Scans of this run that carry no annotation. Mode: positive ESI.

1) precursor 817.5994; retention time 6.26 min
89.055:4
101.091:3
117.086:9
159.137:9
175.131:4
177.111:3
207.146:4
217.181:6
233.173:4
265.194:4
735.523:6
736.523:3
775.487:3
813.642:3
814.547:6
815.532:33
815.865:41
817.601:100

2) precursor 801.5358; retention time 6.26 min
81.026:14
87.040:7
101.092:13
117.087:20
133.085:10
159.136:32
175.131:20
217.177:31
233.176:13
265.191:7
797.257:7
797.503:16
797.765:8
798.627:8
799.197:14
799.526:23
799.864:12
801.529:100

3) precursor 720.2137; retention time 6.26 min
99.077:16
101.093:46
117.089:36
133.081:29
159.136:57
167.135:18
175.134:53
177.110:24
196.149:16
207.146:17
217.178:29
233.177:27
236.167:19
265.187:15
637.380:20
716.539:16
717.541:23
720.205:100

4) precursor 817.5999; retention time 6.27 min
101.091:4
159.137:8
160.139:2
175.138:2
207.144:4
217.176:4
233.174:3
265.185:2
327.254:2
735.525:5
736.526:2
814.214:3
814.545:3
814.878:2
815.528:13
815.862:23
816.061:2
817.601:100

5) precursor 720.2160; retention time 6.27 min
81.026:30
89.056:30
101.091:82
117.087:81
133.083:82
159.137:82
175.131:100
177.109:63
210.112:26
217.179:56
221.138:26
233.173:47
291.217:22
327.253:35
663.461:24
716.548:23
717.334:23
720.211:66

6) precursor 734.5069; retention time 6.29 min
117.086:8
127.108:5
159.139:7
175.131:5
207.148:4
217.174:4
261.107:6
327.253:100
328.256:25
329.259:5
545.297:4
671.398:7
673.394:4
730.959:9
731.216:15
731.464:10
731.722:6
732.560:3

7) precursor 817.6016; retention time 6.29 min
99.079:2
101.093:3
108.084:2
115.075:2
117.088:4
159.137:5
175.130:2
207.147:4
217.176:2
218.180:2
735.518:8
736.522:4
737.530:2
815.537:6
815.764:2
815.862:11
816.060:5
817.600:100

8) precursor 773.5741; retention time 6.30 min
101.093:5
117.086:6
159.135:12
175.130:6
186.121:4
207.146:5
217.178:3
233.176:4
236.166:3
244.166:3
691.498:9
692.500:9
769.683:4
770.518:3
771.502:47
771.839:40
772.014:9
773.575:100

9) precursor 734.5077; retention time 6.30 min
89.056:49
101.092:72
115.071:28
117.087:57
159.134:65
175.134:52
217.179:73
233.171:29
261.110:83
327.252:100
730.564:30
730.964:82
731.210:98
731.470:65
731.561:54
731.716:74
731.963:54
732.447:27

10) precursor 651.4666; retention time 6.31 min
81.025:11
102.097:5
117.088:14
159.136:26
175.130:8
178.126:13
207.146:15
217.179:18
236.167:9
255.156:5
275.221:7
337.104:100
338.108:27
647.931:5
648.445:6
648.485:7
649.428:28
649.762:20

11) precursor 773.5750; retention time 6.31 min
101.090:3
117.087:5
133.084:2
159.135:10
186.123:3
207.144:2
217.180:4
265.189:3
691.497:11
692.503:4
769.670:3
770.175:2
770.690:4
771.190:3
771.503:38
771.835:41
772.025:3
773.575:100

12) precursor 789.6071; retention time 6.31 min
101.090:2
117.088:2
175.131:3
217.179:3
691.500:3
785.536:2
785.610:2
786.031:2
786.180:13
786.520:17
786.848:10
787.035:6
787.119:2
787.182:12
787.541:9
787.590:3
787.854:3
789.605:100

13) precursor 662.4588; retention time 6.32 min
87.039:6
101.093:14
108.082:13
117.087:37
133.083:11
137.105:6
157.120:7
159.136:23
166.126:7
175.130:26
217.182:13
233.176:19
493.349:8
495.272:7
551.323:12
607.391:16
608.405:7
662.459:100

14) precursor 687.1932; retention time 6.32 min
81.027:11
89.053:10
99.075:11
101.094:16
117.086:25
118.090:9
133.081:14
159.138:34
175.132:26
207.147:9
217.178:19
233.176:20
487.322:9
684.090:9
684.980:10
685.440:33
685.509:23
687.185:100

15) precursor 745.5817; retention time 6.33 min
101.092:5
103.072:3
117.087:8
133.084:3
159.137:15
177.113:3
207.143:6
217.179:5
233.174:3
265.190:3
741.581:3
742.150:26
742.484:39
742.583:3
742.820:29
743.155:11
743.487:4
745.579:100

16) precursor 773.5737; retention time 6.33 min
117.088:3
159.138:5
206.137:2
217.181:5
233.171:3
291.225:2
309.279:2
337.109:2
691.503:5
769.675:2
770.196:2
770.505:2
771.501:17
771.562:2
771.681:3
771.839:27
772.017:2
773.575:100

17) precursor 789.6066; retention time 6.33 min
108.084:3
115.069:6
137.103:2
157.117:2
159.133:3
175.131:3
204.154:3
233.173:5
785.554:2
786.172:9
786.513:8
786.567:5
786.843:5
787.045:4
787.184:5
787.524:3
787.574:3
789.607:100

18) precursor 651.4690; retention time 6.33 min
81.027:14
101.091:22
103.073:6
117.086:8
133.081:9
159.136:29
175.131:8
178.124:10
196.153:4
207.147:11
217.176:19
236.174:5
265.192:7
337.105:100
338.106:21
648.434:4
649.430:6
649.776:4

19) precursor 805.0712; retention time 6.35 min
99.078:35
101.091:39
115.068:38
117.087:79
175.131:48
186.125:55
215.144:95
217.180:36
244.166:79
273.184:60
302.206:55
331.222:41
389.248:100
447.294:83
563.383:46
621.416:75
737.499:35
801.509:48

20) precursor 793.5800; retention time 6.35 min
87.039:6
99.076:6
108.084:9
115.074:9
117.087:13
137.104:9
159.135:6
171.137:7
175.131:19
195.148:6
204.153:10
233.175:23
262.197:7
289.233:5
291.222:6
789.605:100
790.611:78
791.610:32

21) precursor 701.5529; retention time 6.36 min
89.055:3
101.090:3
117.086:3
133.084:2
159.135:4
217.178:2
265.192:2
309.277:2
697.941:2
698.121:5
698.194:5
698.452:11
698.577:2
698.691:4
698.787:3
698.948:4
699.117:4
701.554:100

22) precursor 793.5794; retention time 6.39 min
99.076:27
101.091:24
108.081:45
115.073:25
117.086:73
137.104:37
157.120:28
166.124:27
175.131:100
204.153:43
233.174:80
262.196:33
291.216:33
789.608:100
789.748:51
790.001:51
790.605:76
791.608:22

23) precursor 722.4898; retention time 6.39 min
117.087:3
159.137:5
175.131:4
236.164:4
383.138:5
439.205:9
495.268:24
496.267:8
551.332:28
552.334:10
607.390:40
608.395:18
609.404:4
663.455:100
664.456:45
665.459:7
685.440:16
686.438:5

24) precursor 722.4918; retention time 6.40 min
81.025:3
117.086:4
159.135:4
217.185:4
233.174:5
383.141:5
439.201:8
495.270:22
496.271:9
551.328:29
552.332:11
607.391:56
608.394:22
663.455:100
664.460:47
665.455:8
685.439:17
686.436:5

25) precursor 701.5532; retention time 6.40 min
81.027:2
101.091:3
117.087:7
159.132:7
175.130:5
196.157:2
207.147:4
217.178:6
233.175:2
309.274:2
698.125:17
698.462:35
698.567:2
698.791:18
699.123:7
699.473:5
699.792:2
701.554:100

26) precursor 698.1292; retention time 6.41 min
87.038:9
87.076:9
89.055:13
101.091:20
108.084:8
117.089:12
159.138:26
160.138:12
171.110:10
178.127:18
217.180:25
233.174:20
244.168:9
337.104:8
695.482:11
696.467:10
696.596:14
698.125:100

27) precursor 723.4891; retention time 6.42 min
133.082:4
159.136:4
175.133:4
383.139:5
439.203:6
495.267:21
496.271:8
551.330:34
552.332:11
553.348:4
607.390:47
608.393:14
609.400:3
663.454:100
664.456:45
665.459:8
685.436:21
686.443:6

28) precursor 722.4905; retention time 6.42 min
117.087:6
159.136:4
175.130:4
233.172:4
439.202:6
495.267:20
496.269:7
551.329:27
552.333:8
607.392:42
608.395:16
609.401:6
663.455:100
664.457:44
665.458:8
666.460:4
685.436:12
686.438:4

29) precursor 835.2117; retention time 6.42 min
117.086:27
159.135:54
173.076:22
175.130:16
178.128:12
186.120:8
215.144:9
217.179:30
233.177:9
790.245:8
831.067:51
831.567:33
831.616:81
832.074:26
832.615:41
833.527:21
833.631:52
835.209:100

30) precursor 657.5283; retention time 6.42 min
101.090:6
117.088:6
159.136:6
175.129:7
178.128:5
217.180:4
265.191:3
327.076:3
439.201:6
495.266:7
551.330:10
654.096:6
654.215:3
654.433:10
654.769:4
654.939:5
655.457:6
657.529:100

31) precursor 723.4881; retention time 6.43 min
117.088:9
133.082:8
159.137:11
175.133:9
217.178:7
233.175:6
439.201:7
495.267:25
496.272:8
551.330:40
552.331:13
607.391:48
608.392:19
663.456:100
664.456:52
665.455:10
685.435:23
686.437:9

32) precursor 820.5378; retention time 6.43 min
81.028:9
117.089:16
133.082:21
159.135:64
175.129:18
207.147:21
217.178:43
233.172:16
236.168:18
265.193:9
371.096:9
816.062:30
816.563:100
817.064:44
817.595:46
818.604:31
818.884:10
820.534:87

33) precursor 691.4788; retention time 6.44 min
89.055:9
101.091:6
103.070:6
116.077:6
117.088:16
133.084:18
159.136:30
166.089:6
175.134:5
177.109:6
178.121:9
217.178:20
233.177:9
687.470:6
689.022:6
689.427:10
689.909:6
691.482:100

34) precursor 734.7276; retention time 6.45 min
89.055:24
101.091:26
103.071:27
117.086:61
133.083:42
159.136:100
175.130:45
177.109:22
178.125:32
188.100:23
217.177:61
233.175:34
265.191:34
291.217:28
731.509:30
731.556:48
732.141:23
732.492:23

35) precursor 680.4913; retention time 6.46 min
81.027:15
101.092:18
103.071:12
117.087:21
133.082:12
159.135:45
175.131:30
177.112:14
178.128:12
186.122:12
207.146:49
217.177:37
233.175:18
236.166:28
337.106:56
338.108:12
365.137:100
366.139:28

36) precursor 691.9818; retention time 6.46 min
89.054:7
101.091:12
117.086:12
133.087:7
159.135:25
160.139:7
167.137:7
175.130:14
177.111:9
217.177:15
219.162:7
233.172:11
236.169:9
275.221:9
689.001:9
689.230:11
690.436:20
691.981:100

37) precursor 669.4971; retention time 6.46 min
81.026:14
83.079:14
99.076:17
101.092:34
108.082:17
115.074:26
117.088:68
159.136:100
166.123:26
167.132:14
175.130:74
177.110:14
217.180:28
233.175:36
244.164:14
291.203:14
563.377:15
667.552:37

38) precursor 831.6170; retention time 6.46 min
99.078:3
101.092:4
117.086:4
159.136:7
171.137:2
175.131:6
207.145:4
217.180:7
236.166:3
267.179:3
776.161:4
828.088:3
828.878:3
829.029:3
829.194:3
829.512:3
829.579:3
831.618:100

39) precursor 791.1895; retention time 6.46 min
87.074:24
117.089:52
133.081:20
157.122:18
159.135:100
175.130:48
207.149:20
217.180:46
233.171:38
236.168:18
787.037:52
787.550:77
787.587:87
788.539:17
788.593:79
789.199:40
789.518:36
789.608:79

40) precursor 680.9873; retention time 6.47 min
81.026:12
87.076:9
89.056:12
101.091:29
117.087:31
133.084:12
159.134:56
175.128:20
178.125:11
207.147:40
217.181:24
233.176:10
236.169:18
265.190:10
337.106:43
365.136:100
366.136:23
679.432:14

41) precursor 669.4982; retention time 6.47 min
81.026:18
87.039:24
101.089:21
108.081:28
117.088:82
157.121:16
159.136:100
160.137:26
166.127:38
175.132:88
186.124:34
207.152:16
215.146:20
217.179:57
218.184:16
233.172:28
234.183:17
291.218:19

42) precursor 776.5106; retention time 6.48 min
81.025:11
87.076:8
101.092:15
117.087:24
133.084:13
159.136:73
175.132:11
178.125:13
196.157:9
207.146:34
217.179:27
233.175:20
236.157:10
773.566:54
774.522:17
774.577:29
774.847:14
776.508:100

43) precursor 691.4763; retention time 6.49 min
81.026:8
89.055:6
103.073:5
117.088:15
144.071:5
159.134:15
175.131:10
178.126:5
207.143:4
217.178:10
236.168:4
294.210:4
687.799:8
688.144:10
688.980:4
689.455:5
689.694:5
691.479:100

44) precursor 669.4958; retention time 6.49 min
87.076:17
89.056:16
99.078:21
101.090:78
117.086:100
133.082:20
157.118:12
159.134:81
160.142:24
175.131:83
177.112:26
178.121:14
215.151:13
217.180:38
233.177:36
291.220:14
365.133:14
669.494:14

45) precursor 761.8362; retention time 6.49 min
81.025:9
101.090:13
103.072:9
117.088:22
133.084:8
159.136:41
167.132:9
175.132:19
207.145:21
217.180:31
218.183:8
233.177:20
265.184:10
309.282:13
758.511:7
759.593:62
759.852:16
761.828:100

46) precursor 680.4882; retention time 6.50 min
81.026:23
101.091:19
115.072:10
117.088:39
133.083:11
159.137:48
175.132:22
178.124:14
207.146:20
217.179:24
233.174:11
236.166:13
265.187:9
291.221:7
337.105:44
338.110:10
365.136:100
366.140:21

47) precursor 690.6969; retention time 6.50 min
81.026:25
89.054:18
101.092:24
117.088:34
133.083:29
159.135:36
161.115:15
175.129:28
207.147:23
217.179:46
233.175:17
236.170:17
687.134:62
687.459:34
687.804:21
688.128:17
689.004:23
690.693:100

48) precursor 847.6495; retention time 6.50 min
117.088:6
175.129:3
217.180:4
233.172:3
236.165:5
309.281:3
843.582:9
844.071:17
844.580:81
844.786:7
845.080:83
845.296:3
845.581:48
845.668:3
845.825:3
846.086:15
847.648:100

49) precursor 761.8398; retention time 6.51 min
87.074:11
101.093:17
117.087:24
159.135:36
171.135:7
175.130:16
207.146:17
217.177:26
218.187:8
233.173:22
236.170:8
265.189:12
275.219:8
309.289:8
337.103:6
759.596:100
760.147:7
760.182:11

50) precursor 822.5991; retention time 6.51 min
87.040:25
108.082:26
115.071:29
117.088:74
133.082:32
137.100:40
159.136:36
166.126:24
175.131:100
195.151:34
204.151:48
217.176:20
233.172:80
262.197:54
291.218:44
349.258:20
542.401:19
818.605:20

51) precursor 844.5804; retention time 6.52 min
117.085:3
159.136:2
177.115:2
291.219:2
309.291:3
349.262:2
389.254:3
505.327:2
563.372:2
737.509:3
795.538:2
840.222:2
841.575:4
841.917:8
842.093:5
842.236:5
842.604:7
844.580:100

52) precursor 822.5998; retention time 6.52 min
87.039:21
99.076:22
101.092:23
108.080:30
115.072:39
117.087:83
137.105:48
157.120:26
159.137:26
166.125:39
175.132:67
177.111:17
204.156:41
233.173:100
291.216:52
320.243:24
349.261:21
818.587:25

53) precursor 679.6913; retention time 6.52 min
81.026:18
87.038:10
89.055:12
101.090:16
117.088:33
133.084:10
159.135:52
175.132:22
177.111:12
186.122:8
207.145:22
217.179:30
233.175:19
236.167:20
337.104:46
365.137:100
366.139:31
679.685:38

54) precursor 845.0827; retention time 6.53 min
101.093:3
117.088:2
133.081:4
159.135:7
175.130:4
207.146:2
217.179:4
273.185:3
309.278:3
499.345:2
563.372:2
841.916:4
842.109:3
842.584:7
842.674:3
843.104:5
843.576:17
845.082:100

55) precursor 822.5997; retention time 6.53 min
87.039:20
99.075:39
101.091:42
108.080:40
115.069:25
117.086:86
137.102:49
157.119:28
175.131:100
176.137:19
204.153:23
217.177:18
233.175:67
262.197:62
291.216:75
320.238:26
349.261:21
819.577:18

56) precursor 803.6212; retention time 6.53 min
115.071:2
117.086:3
159.136:2
175.131:3
297.194:1
605.384:1
665.345:1
707.344:1
747.167:2
747.483:1
800.485:1
800.543:2
800.640:2
800.781:1
801.001:1
801.549:3
801.611:2
803.622:100

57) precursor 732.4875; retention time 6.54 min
101.092:16
103.071:9
108.082:11
117.087:13
133.082:15
159.136:55
160.140:8
175.131:19
178.126:10
204.098:8
207.147:15
217.177:26
236.165:20
309.283:10
729.549:40
730.547:17
730.819:18
732.478:100

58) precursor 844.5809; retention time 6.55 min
117.088:6
124.078:2
133.084:3
159.135:8
175.130:6
217.179:5
221.140:2
225.178:3
236.171:2
309.278:13
840.214:3
840.890:3
841.587:5
841.919:3
842.095:3
842.575:7
843.070:6
844.579:100

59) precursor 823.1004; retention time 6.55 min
99.077:17
101.093:19
108.081:24
115.071:26
117.087:72
137.104:22
157.119:33
159.137:25
166.125:29
175.131:100
195.146:25
204.154:31
233.173:89
262.193:37
291.216:35
349.261:23
425.310:24
821.574:30

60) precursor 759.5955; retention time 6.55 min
81.025:1
89.056:2
101.095:1
159.136:2
175.131:2
217.179:2
236.169:2
289.098:2
337.109:2
338.115:1
411.387:1
536.867:2
701.403:3
756.497:1
756.979:2
757.010:2
757.627:2
759.594:100

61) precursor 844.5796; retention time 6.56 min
101.092:4
117.088:6
133.082:4
159.135:8
175.132:3
207.148:3
236.168:3
309.279:16
692.461:3
840.217:4
840.546:4
840.884:3
841.562:3
841.918:3
842.102:3
842.566:18
843.060:15
844.579:100

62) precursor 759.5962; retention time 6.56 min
87.039:2
89.057:2
101.092:2
133.082:2
159.135:2
175.132:2
176.139:1
177.112:2
207.154:1
233.171:2
236.172:2
294.209:3
411.354:1
743.452:1
757.505:2
757.557:2
757.594:3
759.595:100

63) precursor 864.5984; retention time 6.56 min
81.027:18
101.091:33
117.089:28
133.084:17
159.135:100
207.144:43
217.177:47
233.173:26
236.170:18
309.280:91
389.250:22
447.289:20
621.423:21
714.449:28
860.089:20
860.584:52
861.597:21
861.662:19

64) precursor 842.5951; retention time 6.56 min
81.025:14
117.086:14
133.085:14
159.137:42
175.133:20
177.110:20
217.181:28
233.175:15
236.167:19
309.278:72
310.286:16
679.463:14
839.543:100
839.665:14
839.879:100
840.214:84
840.549:61
840.873:15

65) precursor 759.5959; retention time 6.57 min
82.029:1
101.092:2
115.075:1
117.088:2
159.136:4
175.130:3
176.132:2
207.142:1
217.176:2
265.191:2
309.277:2
337.097:2
363.915:1
412.370:2
622.029:2
756.110:1
756.575:1
759.594:100

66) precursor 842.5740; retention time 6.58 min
101.091:9
117.088:11
133.084:9
159.133:19
175.131:14
207.145:10
217.177:21
265.189:10
309.280:24
838.572:18
839.073:10
839.544:76
839.649:15
839.880:100
840.213:78
840.549:36
840.660:8
842.567:48

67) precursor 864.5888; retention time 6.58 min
89.053:15
101.093:24
117.089:33
133.082:21
159.136:67
175.133:21
207.146:20
215.143:14
217.178:52
234.177:14
244.164:15
309.280:66
389.259:18
505.341:17
860.083:31
860.586:63
861.079:33
864.579:100

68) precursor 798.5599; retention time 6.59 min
89.054:13
101.093:10
117.087:20
133.080:11
159.133:25
175.130:32
177.108:22
217.176:19
233.173:15
265.165:15
291.210:11
309.281:100
310.279:17
795.527:23
795.866:21
796.056:10
796.176:10
796.859:11

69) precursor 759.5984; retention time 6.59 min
81.028:2
87.041:2
89.055:2
115.072:2
117.087:3
133.077:2
159.136:6
166.126:2
175.132:2
207.150:2
225.177:2
309.277:3
323.743:2
411.369:2
427.308:2
756.187:2
757.578:3
759.595:100

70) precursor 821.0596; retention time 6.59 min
99.077:29
101.091:39
108.081:45
115.071:32
117.087:66
137.104:34
159.135:72
166.126:30
175.132:100
204.153:35
207.147:33
217.181:31
233.174:75
236.168:33
265.191:32
291.218:34
309.281:49
821.051:95

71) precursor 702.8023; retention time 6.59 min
81.025:8
101.092:14
117.088:18
159.133:19
166.128:6
175.133:20
191.102:5
217.180:6
233.173:13
294.214:6
295.203:5
337.111:11
365.139:37
366.140:6
699.537:100
700.539:54
701.164:8
702.794:35

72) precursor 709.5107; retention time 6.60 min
87.076:14
89.053:15
117.086:26
133.083:12
159.137:73
171.132:15
175.132:12
178.126:17
217.175:31
236.173:20
265.188:27
291.222:11
365.137:100
366.142:27
706.143:24
706.502:21
706.817:12
707.571:13

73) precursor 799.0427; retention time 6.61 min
81.025:17
89.053:15
101.091:28
117.086:28
159.134:39
175.132:28
207.147:19
217.181:48
233.180:14
309.279:54
615.402:13
648.413:12
795.523:61
795.857:77
796.188:44
796.522:25
796.854:14
799.042:100

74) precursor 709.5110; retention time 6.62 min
81.028:16
101.092:68
117.088:58
133.083:27
159.137:100
175.130:46
178.124:51
207.147:100
217.179:66
233.170:17
236.168:55
265.189:38
294.210:27
309.277:30
365.135:75
706.147:35
706.482:31
706.816:21

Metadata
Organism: Homo sapiens
Acquired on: maXis
Run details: clinical group: healthy; material: skin
Project: DrugMetabolism
Accession: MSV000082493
